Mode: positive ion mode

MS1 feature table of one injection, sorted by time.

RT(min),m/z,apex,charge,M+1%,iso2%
4.35,612.108,2.3e1,-,-,-
4.37,373.097,2.0e1,-,-,-
4.38,105.038,8.6e1,-,-,-
4.38,395.068,6.1e1,-,-,-
4.38,536.193,3.7e1,-,-,-
4.39,337.040,6.9e1,-,-,-
4.39,197.076,6.8e1,-,-,-
4.39,811.051,6.7e1,-,-,-
4.39,779.110,5.7e1,-,-,-
4.39,1021.166,3.8e1,-,-,-
4.39,567.113,3.1e1,-,-,-
4.39,158.000,2.5e1,-,-,-
4.39,762.432,2.2e1,-,-,-
4.39,449.079,1.6e1,-,-,-
4.39,613.117,1.4e1,-,-,-
4.40,755.112,4.3e1,-,-,-
4.40,759.888,3.5e1,-,-,-
4.41,130.012,1.4e1,-,-,-
4.41,1413.270,4.1e1,-,-,-
4.41,1250.231,3.4e1,-,-,-
4.42,819.122,7.6e1,1,41,-
4.42,841.052,4.5e1,-,-,-
4.42,1467.158,2.1e1,-,-,-
4.42,1929.279,1.4e1,-,-,-
4.43,680.050,5.2e1,-,-,-
4.43,657.120,3.6e1,-,-,-
4.43,678.524,1.5e1,-,-,-
4.43,362.193,1.4e1,-,-,-
4.44,219.097,6.6e1,-,-,-
4.44,650.106,1.5e1,-,-,-
4.45,155.037,2.1e1,-,-,-
4.46,130.010,1.6e1,-,-,-
4.46,804.360,2.8e1,-,-,-
4.47,611.112,6.8e1,-,-,-
4.48,611.122,7.3e1,-,-,-
4.48,736.683,4.5e1,3,116,-
4.48,737.690,1.6e1,-,-,-
4.48,110.024,1.5e1,-,-,-
4.50,102.016,1.9e1,-,-,-
4.51,536.191,3.1e1,-,-,-
